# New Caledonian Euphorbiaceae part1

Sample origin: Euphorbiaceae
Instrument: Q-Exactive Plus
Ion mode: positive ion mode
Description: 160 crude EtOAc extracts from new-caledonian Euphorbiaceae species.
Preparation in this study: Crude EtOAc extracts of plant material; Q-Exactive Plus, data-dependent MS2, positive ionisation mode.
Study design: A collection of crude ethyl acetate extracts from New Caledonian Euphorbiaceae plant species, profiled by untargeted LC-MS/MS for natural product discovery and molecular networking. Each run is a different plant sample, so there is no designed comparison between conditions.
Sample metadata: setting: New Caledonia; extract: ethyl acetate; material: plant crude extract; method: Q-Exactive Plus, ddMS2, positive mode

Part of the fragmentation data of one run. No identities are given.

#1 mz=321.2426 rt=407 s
mz  relative abundance
55.0550  394
57.0342  289
67.0548  356
69.0704  194
79.0547  410
81.0704  357
83.0860  415
91.0546  239
93.0702  396
95.0860  277
97.1016  429
105.0701  313
107.0858  667
109.1015  218
119.0857  336
121.1014  329
125.0962  367
131.0854  234
133.1011  312
147.1167  193
149.0960  512
219.1742  999

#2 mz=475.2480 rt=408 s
mz  relative abundance
135.0802  23
189.0182  35
189.0542  28
231.0649  999
232.0683  74
249.0755  178
257.0804  37
299.0550  37
309.1118  21
351.1223  134

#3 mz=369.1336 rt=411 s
mz  relative abundance
85.0654  24
107.0495  82
114.0916  36
121.0650  243
135.0805  77
147.0441  43
165.0186  41
177.0182  289
189.0185  59
189.0544  52
195.0289  999
196.0326  36
203.0340  33
207.0290  28
231.0653  681
232.0681  33
233.0802  25
249.0758  714
250.0791  34
267.0866  145
297.0758  381
298.0797  29

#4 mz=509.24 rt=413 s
mz  relative abundance
69.0705  35
81.0703  75
82.0737  22
95.0859  24
315.0497  775
316.0531  999
317.0551  250
366.1057  33

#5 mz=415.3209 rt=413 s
mz  relative abundance
81.0704  429
83.0859  244
93.0702  264
95.0859  670
99.0807  260
107.0857  395
109.1014  598
119.0854  417
121.1013  701
123.1170  242
133.1012  907
135.1168  999
145.1013  265
147.1166  759
149.1323  376
159.1168  536
161.1325  305
177.1275  523
195.1379  432
201.1635  251
219.1737  306
397.3077  216

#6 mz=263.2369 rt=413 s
mz  relative abundance
57.0706  143
67.0549  664
69.0705  213
79.0548  146
81.0704  999
83.0860  199
91.0546  108
93.0703  231
95.0859  934
97.1016  116
107.0858  170
109.1015  578
119.0858  133
121.1013  201
123.1169  260
133.1012  189
135.1170  130
147.1168  148
161.1327  141
175.1480  112
245.2263  187
263.2369  213

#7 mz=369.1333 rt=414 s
mz  relative abundance
107.0494  85
121.0650  275
135.0806  72
147.0440  51
165.0181  40
177.0182  334
189.0185  66
189.0548  46
195.0290  999
196.0325  36
203.0340  40
207.0294  33
231.0653  752
232.0686  45
249.0759  779
250.0793  41
257.0807  21
267.0863  150
297.0759  439
298.0795  32
351.1227  31
369.1330  31

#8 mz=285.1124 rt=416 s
mz  relative abundance
123.0443  139
145.0651  51
147.0442  140
175.0756  50
179.0857  996
180.0889  63
181.1012  85
182.0727  51
183.0805  54
194.0726  69
197.0963  65
207.0807  255
209.0963  215
210.0677  258
212.0836  207
224.0832  71
225.0912  312
237.0913  102
240.0785  377
243.1020  109
254.0940  49
285.1124  999

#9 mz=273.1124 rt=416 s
mz  relative abundance
91.0548  142
103.0547  248
107.0496  341
121.0651  228
123.0443  152
131.0494  667
135.0443  456
135.0807  124
137.0600  999
139.0756  154
149.0600  664
151.0757  236
163.0757  115
164.0835  593
195.0811  186
213.0918  106
227.1072  200
241.0860  143
242.0937  182
255.1022  122
258.0890  211
273.1123  774

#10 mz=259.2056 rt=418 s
mz  relative abundance
69.0704  299
71.0497  229
85.0652  261
95.0859  210
107.0857  155
109.1013  156
119.0855  368
121.1013  143
123.1168  344
133.1011  238
145.1011  286
147.1167  183
159.1166  316
161.1322  261
171.1164  170
175.1120  178
175.1479  999
185.1322  206
201.1637  316
203.1427  144
241.1945  146
259.2051  484

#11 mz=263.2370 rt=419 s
mz  relative abundance
57.0706  137
67.0549  675
69.0705  212
79.0547  124
81.0704  999
83.0860  196
91.0546  96
93.0703  235
95.0859  917
97.1015  125
107.0858  153
109.1014  549
119.0857  115
121.1013  215
123.1169  281
133.1012  197
135.1169  134
147.1168  128
161.1326  143
163.1481  99
245.2263  196
263.2369  192

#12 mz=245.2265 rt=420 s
mz  relative abundance
67.0548  369
69.0705  247
79.0547  264
81.0704  598
91.0546  292
93.0703  461
95.0859  663
105.0702  247
107.0858  433
109.1014  284
119.0857  412
121.1013  704
123.1170  140
133.1012  753
135.1168  301
147.1168  565
149.1324  300
161.1325  819
163.1481  435
175.1481  487
189.1639  198
245.2263  999

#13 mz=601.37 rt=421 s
mz  relative abundance
81.0703  25
95.0858  20
137.0233  41
185.0595  34
213.0544  31
230.0811  29
263.0705  25
269.0804  76
277.0857  24
281.0805  192
282.0841  40
295.0964  147
296.1000  42
305.0806  120
306.0843  33
323.0912  999
324.0945  276
325.0975  21
340.1177  33

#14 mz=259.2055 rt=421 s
mz  relative abundance
63.9052  194
69.0704  218
71.0497  166
81.0703  141
85.0652  218
95.0859  165
105.0699  106
107.0857  182
109.1014  144
119.0856  328
121.1011  122
123.1169  280
133.1011  215
145.1012  291
147.1165  149
159.1167  281
161.1326  211
171.1166  136
175.1480  999
185.1324  189
201.1635  303
259.2052  428

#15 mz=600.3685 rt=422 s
mz  relative abundance
81.0702  31
95.0856  20
109.1013  22
123.0439  21
137.0231  31
185.0596  39
213.0536  35
230.0809  40
263.0705  21
269.0799  65
281.0802  182
295.0958  177
305.0805  129
323.0908  999
324.0942  87
340.1184  42

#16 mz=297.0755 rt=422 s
mz  relative abundance
81.0338  25
107.0492  90
109.0285  111
121.0648  223
177.0179  861
178.0216  34
195.0285  999
196.0318  47

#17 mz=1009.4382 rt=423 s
mz  relative abundance
147.0438  903
281.0315  265
304.9959  215
307.0114  564
309.0269  276
352.9948  236
355.0089  276
355.0467  601
381.0628  225
383.0787  303
409.0554  426
411.0697  290
427.0674  337
443.0643  205
447.0970  200
475.1094  214
499.0325  220
557.1102  325
637.0629  306
649.0634  999
651.0784  983
707.1400  261

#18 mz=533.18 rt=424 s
mz  relative abundance
181.0524  554
289.0010  299
297.0290  180
304.9959  480
305.0321  145
307.0120  999
333.0650  172
343.0484  434
351.0762  235
353.0894  271
355.0491  180
357.0645  326
361.0592  734
363.0737  151
379.0475  250
381.0637  530
395.0813  189
399.0759  368
407.0417  267
409.0590  795
427.0701  620
477.1233  170

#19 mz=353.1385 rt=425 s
mz  relative abundance
107.0494  85
121.0650  261
177.0182  939
178.0216  39
195.0289  999
196.0321  39
203.0339  42
233.0808  648
234.0844  43
251.0916  66
297.0758  243

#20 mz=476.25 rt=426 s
mz  relative abundance
121.0650  51
177.0180  59
195.0289  125
233.0808  151
251.0915  25
283.0599  24
295.0601  999
296.0634  283
297.0755  197
351.1225  37

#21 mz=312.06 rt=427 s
mz  relative abundance
109.0285  14
121.0287  350
122.0320  38
135.0443  21
169.0651  14
177.0183  91
183.0443  120
184.0476  25
195.0291  183
196.0328  24
201.0553  13
209.0593  19
237.0550  62
238.0585  18
255.0654  133
256.0689  43
312.0587  999

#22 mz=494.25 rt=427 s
mz  relative abundance
311.0553  280
312.0587  828
313.0609  999
314.0635  193
368.1211  25
369.1242  45

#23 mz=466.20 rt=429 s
mz  relative abundance
89.0601  35
299.0547  999
300.0582  302
301.0601  21
311.0547  832
312.0582  251
313.0608  22
341.0653  169
342.0684  54
367.1170  21

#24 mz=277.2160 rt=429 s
mz  relative abundance
55.0549  236
67.0548  525
69.0705  490
79.0547  611
81.0340  403
81.0704  660
83.0859  165
91.0546  216
93.0702  999
95.0495  358
95.0859  379
105.0701  258
107.0858  653
109.1014  246
119.0857  190
121.1013  419
133.1012  255
135.1168  387
147.1168  206
149.1324  211
151.1116  261
277.2162  358

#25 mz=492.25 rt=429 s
mz  relative abundance
69.0704  26
81.0703  52
299.0548  963
300.0582  270
311.0548  999
312.0581  324
313.0621  29
367.1170  35

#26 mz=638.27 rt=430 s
mz  relative abundance
444.1855  32
445.1971  29
471.2188  40
472.2278  54
473.1886  45
474.1983  38
486.2057  63
487.2080  49
499.2119  112
500.2212  96
517.2247  46
518.2286  36
527.2078  36
528.2099  36
531.2394  183
532.2425  125
543.2390  38
559.2338  999
560.2369  737
561.2414  70
587.2285  183
588.2310  151

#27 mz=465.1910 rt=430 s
mz  relative abundance
89.0601  40
299.0548  999
300.0583  106
311.0548  780
312.0580  90
341.0655  223
342.0677  28
367.1182  21

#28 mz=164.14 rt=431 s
mz  relative abundance
72.9376  210
90.9480  82
99.9482  18
113.9638  789
115.9432  18
131.9742  203
133.9532  19
154.9903  17
164.1432  999

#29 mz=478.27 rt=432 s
mz  relative abundance
81.0704  27
107.0494  30
121.0649  143
165.0181  999
166.0214  115
177.0178  98
179.0340  22
183.0287  445
184.0320  56
191.0338  59
195.0287  283
196.0318  37
233.0805  243
234.0842  47
251.0912  46
285.0754  372
286.0787  105
297.0754  270
298.0791  82

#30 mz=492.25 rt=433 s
mz  relative abundance
81.0703  32
299.0547  454
300.0580  127
311.0547  999
312.0580  304
313.0613  28
367.1177  36

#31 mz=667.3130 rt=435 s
mz  relative abundance
459.2156  38
460.2232  60
461.2325  96
473.2345  48
487.2483  33
505.2234  20
515.2426  37
533.2554  53
547.2689  22
575.2656  36
579.3012  31
593.2766  63
607.2913  999
608.2947  184
635.2841  36
639.3228  24
667.3125  357

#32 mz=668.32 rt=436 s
mz  relative abundance
459.2161  49
460.2227  91
461.2317  141
462.2361  61
473.2345  61
474.2390  42
487.2500  42
488.2526  30
515.2433  29
533.2549  81
534.2568  32
575.2643  42
576.2684  26
579.2992  40
593.2755  61
594.2787  42
607.2914  999
608.2946  664
609.2960  60
635.2870  28
636.2881  30
668.3157  279

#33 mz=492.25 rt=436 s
mz  relative abundance
81.0703  35
195.0287  28
257.0807  101
258.0840  26
299.0548  289
299.1258  23
300.0580  79
311.0548  999
312.0581  295
313.0623  30
367.1175  42

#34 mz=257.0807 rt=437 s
mz  relative abundance
55.0185  12
69.0340  12
97.0288  20
123.0442  30
147.0440  15
155.0854  41
165.0698  44
166.0735  10
173.0598  36
183.0805  95
184.0839  21
187.0756  11
193.0645  20
197.0598  10
201.0911  10
211.0753  144
212.0788  38
214.0624  16
229.0858  22
239.0704  22
242.0574  11
257.0808  999

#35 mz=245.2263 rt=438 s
mz  relative abundance
69.0705  175
81.0704  274
83.0860  144
93.0702  134
95.0859  403
97.1015  145
107.0858  293
109.1014  378
119.0857  195
121.1013  321
123.1170  332
133.1013  172
135.1169  332
137.1325  139
147.1167  201
149.1324  450
161.1323  280
163.1481  419
175.1481  428
189.1637  519
203.1795  226
245.2263  999

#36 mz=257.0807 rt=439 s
mz  relative abundance
57.0706  11
69.0340  10
71.0861  5
88.0761  19
97.0289  12
102.0919  13
123.0444  17
147.0443  12
155.0854  33
165.0699  32
173.0599  29
183.0804  71
193.0640  19
201.0910  5
211.0755  133
212.0800  5
214.0623  5
229.0859  18
239.0704  20
242.0570  7
257.0809  999

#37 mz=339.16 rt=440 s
mz  relative abundance
63.8982  153
132.9957  145
144.9957  142
155.0163  119
156.9958  109
159.0112  205
167.0160  149
169.0320  166
171.0113  205
172.9904  225
173.0264  149
174.9899  107
176.9853  529
185.0271  150
187.0060  390
189.0056  205
190.0091  107
191.0009  999
201.0218  209
203.0011  135
205.0162  239
227.0371  198

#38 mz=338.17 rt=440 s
mz  relative abundance
131.0002  213
143.0002  164
153.0209  142
155.0003  121
157.0156  239
165.0210  151
167.0365  176
169.0160  251
170.9952  306
171.0313  170
174.9901  579
176.9852  163
179.0367  112
182.9955  117
183.0316  147
185.0109  447
187.0064  133
189.0056  999
191.0007  293
199.0265  166
203.0215  244
225.0419  186

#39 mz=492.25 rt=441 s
mz  relative abundance
81.0702  27
107.0493  54
205.0859  297
206.0893  53
231.0650  553
232.0683  117
245.0807  46
249.0756  166
250.0792  29
261.0755  53
299.0547  267
300.0577  72
311.0548  999
312.0581  294
313.0624  31
367.1173  141
368.1207  59

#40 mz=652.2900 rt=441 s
mz  relative abundance
472.2269  61
473.1891  66
486.2033  67
487.2129  368
488.2170  203
499.2125  147
500.2213  123
501.2343  86
513.1913  85
514.1946  67
517.2225  259
518.2269  153
529.2232  92
545.2474  108
546.2516  93
563.2656  132
564.2695  90
573.2505  999
574.2536  779
575.2560  91
601.2449  161
602.2477  122

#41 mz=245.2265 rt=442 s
mz  relative abundance
57.0706  129
67.0549  195
69.0705  190
81.0704  390
91.0546  203
93.0704  261
95.0860  502
105.0703  249
107.0859  340
109.1016  360
119.0858  415
121.1014  397
123.1170  220
133.1013  537
135.1169  259
147.1169  467
149.1326  398
161.1326  472
163.1482  340
175.1482  450
189.1639  344
245.2265  999

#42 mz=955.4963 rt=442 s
mz  relative abundance
121.0650  101
137.0599  38
147.0441  123
189.0184  999
190.0218  33
191.0340  74
195.0292  63
207.0289  471
215.0340  44
269.0800  35
281.0814  33
297.0762  43
309.0759  297
310.0790  27
311.0915  50
409.2006  31
556.1673  124
574.1808  33
586.1413  75
599.1470  36
617.1584  37
659.1703  39

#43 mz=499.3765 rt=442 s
mz  relative abundance
151.0730  25
177.0545  21
193.1198  60
261.1828  76
262.1906  61
329.2445  88
347.2560  111
467.3506  999
468.3521  162
499.3766  295

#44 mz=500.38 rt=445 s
mz  relative abundance
125.0577  71
126.0653  103
135.0792  31
179.1048  29
193.1206  80
194.1277  225
195.1315  28
211.1312  29
261.1817  102
262.1894  52
279.1947  29
313.2145  33
329.2460  54
347.2553  160
348.2597  79
399.2870  980
400.2905  636
401.2985  50
467.3494  999
468.3527  669
469.3599  78
500.3798  307

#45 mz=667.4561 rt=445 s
mz  relative abundance
64.8994  123
81.0706  25
93.0701  69
107.0859  33
121.1015  20
299.1994  22
317.1733  32
317.2091  176
373.2339  161
445.2579  33
459.2159  21
460.2222  64
461.2330  99
473.2331  24
488.2571  23
533.2552  33
547.2659  34
557.3807  25
575.2640  21
607.2923  999
608.2960  195
667.4485  443

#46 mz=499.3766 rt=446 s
mz  relative abundance
193.1200  32
194.1276  160
237.1223  24
240.8599  22
250.1118  22
261.1815  55
329.2458  35
347.2570  104
379.8996  28
397.2643  26
397.3112  33
399.2872  999
400.2899  147
467.3492  609
468.3529  130
499.3762  466

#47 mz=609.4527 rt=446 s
mz  relative abundance
55.0550  371
67.0548  660
69.0705  442
79.0548  437
81.0704  923
93.0702  631
95.0859  999
107.0858  584
109.1013  469
119.0856  417
121.1011  474
131.0853  359
133.1011  465
145.1013  524
157.1011  425
159.1169  499
171.1165  390
183.1168  424
185.1325  424
197.1327  459
211.1481  359
609.4538  398

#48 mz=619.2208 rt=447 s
mz  relative abundance
121.0285  478
145.0155  123
154.9998  142
181.0517  169
191.0366  337
193.0521  519
195.0678  999
197.0473  195
209.0468  405
211.0626  661
247.0998  126
261.1135  165
263.1319  149
277.0004  505
292.9958  131
295.0111  930
343.0472  574
344.0541  143
345.0643  216
361.0576  301
411.1105  169
481.1893  276

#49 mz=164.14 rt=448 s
mz  relative abundance
72.9377  198
81.0340  15
90.9481  76
99.9481  20
107.0857  23
113.9639  733
115.9431  17
131.9742  185
133.9535  15
135.1041  15
137.0237  15
147.0441  17
164.1433  999

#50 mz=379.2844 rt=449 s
mz  relative abundance
55.0549  150
57.0706  79
67.0548  788
69.0705  270
79.0547  181
81.0703  999
83.0860  190
91.0545  95
93.0702  216
95.0859  918
97.1015  106
105.0700  107
107.0857  161
109.1014  442
119.0855  106
121.1012  167
123.1168  194
133.1012  120
135.1167  74
137.1324  77
147.1167  88
161.1323  74

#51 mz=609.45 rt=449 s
mz  relative abundance
67.0548  689
69.0705  447
79.0547  490
81.0703  999
93.0702  604
95.0859  958
105.0702  412
107.0859  615
109.1015  611
119.0857  538
121.1014  498
131.0858  404
133.1011  484
145.1013  532
147.1167  386
159.1168  489
171.1165  554
173.1324  368
183.1167  482
185.1327  474
197.1322  391
609.4530  456

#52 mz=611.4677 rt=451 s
mz  relative abundance
55.0549  303
67.0548  768
69.0705  374
79.0548  395
81.0703  999
93.0703  604
95.0859  876
105.0702  447
107.0858  588
109.1014  500
119.0855  521
121.1013  545
131.0856  360
133.1012  562
135.1168  347
145.1014  419
147.1167  526
159.1168  427
161.1325  367
171.1172  325
173.1326  326
185.1325  282

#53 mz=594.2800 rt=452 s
mz  relative abundance
431.1859  28
433.2411  21
447.2155  53
448.2190  26
459.2151  32
460.2242  149
461.2312  185
462.2358  64
473.2349  31
474.2393  23
487.2505  21
492.2531  44
493.2583  23
505.2198  91
506.2222  50
533.2545  999
534.2573  619
535.2609  54
564.2353  40
565.2781  27
566.2865  24
594.2786  531

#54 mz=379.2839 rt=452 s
mz  relative abundance
55.0550  176
57.0707  150
67.0548  704
69.0705  246
79.0546  190
81.0703  999
83.0860  221
91.0547  157
93.0703  270
95.0859  930
97.1015  101
105.0701  107
107.0856  187
109.1013  473
119.0857  107
121.1014  201
123.1168  212
133.1012  135
135.1167  145
137.1327  88
147.1169  101
161.1320  86

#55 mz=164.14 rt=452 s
mz  relative abundance
72.9376  204
90.9480  81
113.9638  740
115.9428  21
131.9742  192
133.9535  19
164.1432  999

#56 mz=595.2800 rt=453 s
mz  relative abundance
432.1894  22
447.2140  26
448.2214  43
460.2222  48
461.2288  140
462.2344  149
463.2396  44
474.2405  33
477.2585  21
488.2484  22
493.2583  33
494.2582  22
506.2238  92
507.2281  23
521.2504  21
533.2565  70
534.2578  999
535.2609  394
536.2654  34
565.2406  32
566.2953  29
595.2820  381

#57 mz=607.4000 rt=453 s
mz  relative abundance
64.9921  39
315.1935  388
316.1975  27
323.1393  73
324.1463  31
402.1831  25
403.1916  61
435.1819  84
436.1873  32
467.2089  52
503.2441  35
519.2372  37
522.2252  60
532.2133  37
535.2700  25
547.2345  999
548.2378  217
549.2125  50
564.2372  30
575.2265  89
579.2590  84
607.3976  355

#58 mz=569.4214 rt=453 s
mz  relative abundance
55.0550  674
67.0549  631
79.0549  436
81.0704  796
83.0860  971
89.0601  510
91.0547  476
93.0703  897
95.0495  436
95.0860  815
105.0703  572
107.0859  592
119.0857  801
121.1013  727
131.0856  468
133.1014  999
135.1169  566
145.1012  717
147.1167  765
149.0960  577
163.1117  759
275.2007  569

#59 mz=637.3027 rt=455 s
mz  relative abundance
81.0703  107
95.0856  64
447.2165  39
458.2112  71
459.2183  44
460.2247  74
461.2314  84
518.2310  190
519.2365  86
533.2547  39
547.2715  312
548.2715  43
559.2664  96
560.2745  40
575.2617  97
577.2810  999
578.2825  227
591.2543  134
609.2730  90
619.2913  898
620.2951  164
637.3019  756

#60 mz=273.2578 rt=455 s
mz  relative abundance
69.0705  563
81.0704  987
83.0859  295
93.0703  414
95.0859  999
107.0858  679
109.1014  957
119.0856  300
121.1012  688
123.1169  748
133.1012  253
135.1168  563
147.1167  346
149.1324  806
161.1325  526
163.1482  647
175.1482  269
177.1637  323
189.1639  386
203.1795  350
217.1947  411
273.2578  475
